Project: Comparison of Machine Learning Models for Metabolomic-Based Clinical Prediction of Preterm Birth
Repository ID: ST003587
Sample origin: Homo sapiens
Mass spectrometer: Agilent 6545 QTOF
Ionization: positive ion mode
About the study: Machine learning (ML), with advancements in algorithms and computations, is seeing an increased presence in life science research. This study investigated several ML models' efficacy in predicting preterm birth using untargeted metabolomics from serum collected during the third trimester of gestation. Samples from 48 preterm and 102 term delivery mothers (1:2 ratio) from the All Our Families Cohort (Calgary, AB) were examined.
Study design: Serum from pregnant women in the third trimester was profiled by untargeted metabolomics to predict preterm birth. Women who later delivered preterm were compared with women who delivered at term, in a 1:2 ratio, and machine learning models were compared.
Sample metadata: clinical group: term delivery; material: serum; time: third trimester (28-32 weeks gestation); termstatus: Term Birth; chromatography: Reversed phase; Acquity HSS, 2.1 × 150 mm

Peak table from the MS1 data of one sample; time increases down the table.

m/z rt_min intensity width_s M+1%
167.106 5.12 6.2e2 4 -
207.062 5.13 3.8e3 3 12
594.360 5.13 9.0e2 4 41
990.587 5.13 7.2e2 16 -
823.987 5.13 6.6e2 17 44
935.054 5.13 6.4e2 16 -
233.114 5.13 6.3e2 6 -
483.292 5.14 8.5e2 4 -
545.283 5.14 6.7e2 5 -
226.968 5.15 6.6e2 8 -
232.984 5.16 4.2e3 7 -
109.101 5.16 5.8e2 3 -
267.994 5.17 1.8e3 7 -
157.133 5.17 6.6e2 3 -
247.093 5.18 7.6e2 5 -
207.158 5.18 2.4e3 11 -
163.549 5.18 7.8e2 4 -
123.056 5.19 2.5e3 10 -
313.124 5.19 2.0e3 4 17
405.208 5.19 1.2e3 7 -
406.214 5.19 6.9e2 4 -
131.085 5.19 6.7e2 3 -
240.120 5.20 2.6e3 3 -
164.104 5.20 1.9e3 3 -
267.156 5.20 1.2e3 4 -
224.125 5.21 9.2e2 3 -
553.318 5.21 6.9e2 5 -
251.124 5.22 4.2e3 9 13
107.512 5.22 1.2e3 4 -
135.044 5.22 1.6e3 4 -
263.124 5.22 6.8e2 4 -
567.296 5.22 6.1e2 7 -
317.192 5.23 3.5e3 9 15
291.111 5.23 3.1e3 11 13
208.130 5.23 8.2e2 4 -
173.080 5.24 7.3e2 5 -
217.106 5.25 2.2e3 4 -
255.120 5.26 2.3e3 4 14
403.192 5.26 9.8e2 3 -
327.104 5.26 6.4e2 3 -
243.119 5.26 1.4e3 5 -
283.114 5.27 1.9e3 4 20
728.748 5.27 1.4e3 4 69
130.122 5.27 1.3e3 4 -
725.743 5.27 1.0e3 4 75
731.757 5.27 1.2e3 4 68
736.732 5.27 6.7e2 4 81
491.489 5.28 8.0e2 4 80
739.739 5.28 6.4e2 4 -
285.093 5.28 1.1e3 3 -
321.129 5.29 2.3e3 7 17
295.150 5.29 8.2e2 14 -
299.145 5.29 6.4e2 8 -
383.202 5.29 9.2e2 5 -
386.240 5.29 8.5e2 5 -
353.119 5.30 2.2e3 3 -
497.307 5.30 7.0e2 7 -
227.089 5.30 6.0e2 4 -
429.171 5.31 2.8e3 6 20
261.109 5.32 3.4e3 3 12
479.281 5.33 3.3e3 7 21
327.140 5.33 1.7e3 4 -
186.148 5.33 1.2e3 4 -
287.124 5.34 6.3e2 4 -
223.094 5.34 2.0e3 8 -
231.023 5.34 6.8e2 3 -
267.156 5.35 2.6e3 4 15
245.114 5.35 3.6e3 4 15
449.234 5.35 9.2e2 8 -
339.103 5.35 7.2e2 3 -
371.130 5.35 7.0e2 3 -
153.091 5.37 6.1e2 12 -
293.135 5.37 6.2e2 12 -
286.133 5.38 6.4e2 5 -
171.048 5.38 6.3e2 4 -
218.211 5.39 2.5e3 3 -
447.218 5.39 9.4e2 4 -
209.048 5.39 5.9e2 11 -
285.130 5.40 3.0e3 6 -
219.098 5.42 3.4e3 4 13
215.065 5.42 1.2e3 10 -
223.130 5.42 1.2e3 4 -
197.116 5.42 1.2e3 4 -
331.171 5.42 6.4e2 12 -
111.080 5.42 3.7e3 10 -
237.109 5.43 1.4e3 6 -
630.740 5.43 8.2e2 3 71
369.150 5.43 5.9e2 4 -
638.723 5.44 1.6e3 4 66
619.750 5.44 1.6e3 4 69
197.078 5.44 7.8e2 5 -
101.043 5.45 9.6e2 3 -
107.070 5.45 8.7e2 4 -
145.016 5.45 7.4e2 4 -
163.133 5.45 4.3e3 3 10
209.115 5.45 3.7e3 4 13
523.307 5.45 2.0e3 6 25
493.260 5.45 7.3e2 8 -
247.085 5.46 1.5e3 3 -
121.557 5.46 5.9e2 2 -
